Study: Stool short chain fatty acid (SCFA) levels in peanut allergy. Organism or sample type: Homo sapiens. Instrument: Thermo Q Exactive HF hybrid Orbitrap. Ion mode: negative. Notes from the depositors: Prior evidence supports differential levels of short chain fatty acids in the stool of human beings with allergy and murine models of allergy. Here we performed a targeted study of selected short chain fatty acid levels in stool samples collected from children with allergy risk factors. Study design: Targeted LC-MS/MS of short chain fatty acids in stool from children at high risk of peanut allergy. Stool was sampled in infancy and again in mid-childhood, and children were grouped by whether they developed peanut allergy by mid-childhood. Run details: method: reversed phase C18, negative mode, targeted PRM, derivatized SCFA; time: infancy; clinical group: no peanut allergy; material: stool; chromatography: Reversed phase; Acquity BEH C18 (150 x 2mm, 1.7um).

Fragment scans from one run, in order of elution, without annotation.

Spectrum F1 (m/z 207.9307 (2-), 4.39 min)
87.924; 89 | 88.932; 9 | 103.919; 100 | 104.927; 10 | 105.935; 9 | 106.943; 7 | 118.943; 4 | 123.946; 10 | 145.930; 8 | 179.936; 23

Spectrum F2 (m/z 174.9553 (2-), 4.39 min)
118.965; 21 | 146.960; 100 | 174.955; 11

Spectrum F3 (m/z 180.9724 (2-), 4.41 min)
57.114; 3 | 65.369; 3 | 92.919; 8 | 92.993; 35 | 112.984; 100 | 136.909; 4 | 136.983; 99 | 140.335; 2 | 152.916; 5 | 180.973; 25

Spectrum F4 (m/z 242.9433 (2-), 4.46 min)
118.965; 6 | 122.893; 3 | 146.960; 71 | 174.955; 100

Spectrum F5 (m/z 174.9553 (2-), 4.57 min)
118.965; 20 | 146.960; 100 | 174.955; 10

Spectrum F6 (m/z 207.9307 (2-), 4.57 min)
69.831; 3 | 87.924; 80 | 88.932; 6 | 103.919; 100 | 104.927; 10 | 105.935; 9 | 106.942; 8 | 118.942; 6 | 123.945; 11 | 179.936; 23

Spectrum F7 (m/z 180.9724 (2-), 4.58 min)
83.024; 2 | 92.919; 5 | 92.993; 30 | 112.984; 100 | 136.909; 3 | 136.983; 97 | 152.917; 3 | 180.973; 22

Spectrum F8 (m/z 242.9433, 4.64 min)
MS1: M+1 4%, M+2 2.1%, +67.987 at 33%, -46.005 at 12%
118.965; 6 | 146.960; 63 | 174.955; 100

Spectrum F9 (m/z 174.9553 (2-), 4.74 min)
118.965; 20 | 146.960; 100 | 174.955; 11

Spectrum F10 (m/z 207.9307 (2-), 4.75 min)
87.924; 74 | 88.932; 5 | 103.919; 100 | 104.927; 12 | 105.935; 9 | 106.943; 6 | 118.943; 5 | 123.945; 13 | 127.869; 4 | 179.936; 20

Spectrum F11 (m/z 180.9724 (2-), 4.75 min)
83.024; 2 | 92.919; 7 | 92.993; 29 | 112.984; 100 | 119.361; 2 | 136.909; 3 | 136.982; 96 | 152.916; 5 | 180.973; 22

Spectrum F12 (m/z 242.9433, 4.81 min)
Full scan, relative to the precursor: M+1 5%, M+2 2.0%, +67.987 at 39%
118.965; 5 | 122.893; 2 | 146.960; 64 | 174.955; 100

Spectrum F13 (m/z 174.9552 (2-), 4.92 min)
118.965; 22 | 146.960; 100 | 174.955; 10

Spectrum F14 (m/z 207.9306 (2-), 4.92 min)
69.834; 4 | 87.924; 76 | 88.932; 7 | 103.919; 100 | 104.927; 13 | 105.935; 9 | 106.943; 7 | 118.942; 7 | 123.945; 11 | 179.936; 18

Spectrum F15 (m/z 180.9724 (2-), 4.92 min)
65.369; 2 | 83.024; 3 | 92.919; 7 | 92.993; 32 | 112.984; 96 | 136.908; 4 | 136.982; 100 | 152.917; 3 | 180.973; 21

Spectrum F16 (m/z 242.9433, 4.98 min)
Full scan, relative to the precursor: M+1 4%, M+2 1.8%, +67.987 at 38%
78.958; 2 | 118.965; 4 | 146.960; 66 | 174.955; 100

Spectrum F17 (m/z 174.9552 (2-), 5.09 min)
118.965; 21 | 146.960; 100 | 174.955; 11

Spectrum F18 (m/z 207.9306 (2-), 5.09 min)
61.987; 5 | 87.924; 89 | 88.932; 5 | 90.948; 4 | 103.919; 100 | 104.927; 11 | 105.934; 10 | 106.942; 5 | 123.945; 13 | 179.935; 21

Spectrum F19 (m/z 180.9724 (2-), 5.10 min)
83.024; 3 | 92.919; 4 | 92.993; 37 | 94.180; 2 | 112.984; 100 | 136.909; 5 | 136.983; 99 | 152.916; 4 | 180.973; 26 | 190.044; 2

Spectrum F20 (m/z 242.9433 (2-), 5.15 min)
118.965; 5 | 146.960; 65 | 174.955; 100

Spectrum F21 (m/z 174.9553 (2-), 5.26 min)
118.965; 18 | 146.960; 100 | 174.955; 11

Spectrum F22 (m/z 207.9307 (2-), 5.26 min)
87.924; 76 | 88.932; 7 | 103.919; 100 | 104.927; 13 | 105.934; 8 | 106.942; 5 | 118.942; 7 | 123.945; 14 | 171.699; 5 | 179.935; 24

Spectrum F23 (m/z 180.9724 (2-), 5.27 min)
92.919; 6 | 92.993; 32 | 112.984; 92 | 136.909; 3 | 136.982; 100 | 152.916; 5 | 153.597; 2 | 180.973; 24

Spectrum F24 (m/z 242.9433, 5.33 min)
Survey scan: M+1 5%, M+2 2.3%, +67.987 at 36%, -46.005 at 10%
118.965; 7 | 146.960; 73 | 174.955; 100 | 219.796; 2

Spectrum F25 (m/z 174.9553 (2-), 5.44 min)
118.965; 19 | 146.960; 100 | 174.955; 11

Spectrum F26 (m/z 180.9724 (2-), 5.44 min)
83.024; 3 | 92.919; 4 | 92.993; 35 | 102.988; 2 | 112.984; 100 | 136.909; 2 | 136.982; 96 | 138.038; 2 | 152.916; 5 | 180.973; 20

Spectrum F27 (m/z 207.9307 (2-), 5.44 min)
61.987; 5 | 87.924; 79 | 103.919; 100 | 104.927; 15 | 105.935; 8 | 106.943; 8 | 123.945; 11 | 147.071; 5 | 166.060; 5 | 179.936; 23

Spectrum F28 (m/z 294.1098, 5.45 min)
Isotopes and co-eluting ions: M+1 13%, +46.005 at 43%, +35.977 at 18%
106.029; 2 | 107.037; 1 | 122.023; 2 | 137.035; 15 | 152.046; 36 | 178.025; 2 | 213.066; 1 | 276.099; 1 | 292.093; 1 | 294.110; 100

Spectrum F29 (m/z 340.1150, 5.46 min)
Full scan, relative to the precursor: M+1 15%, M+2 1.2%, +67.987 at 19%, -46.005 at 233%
57.768; 10 | 92.372; 13 | 104.512; 12 | 130.789; 11 | 152.045; 20 | 294.110; 100

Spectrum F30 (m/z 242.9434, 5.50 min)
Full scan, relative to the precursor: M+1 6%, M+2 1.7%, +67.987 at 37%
61.987; 4 | 118.965; 4 | 146.960; 65 | 174.955; 100
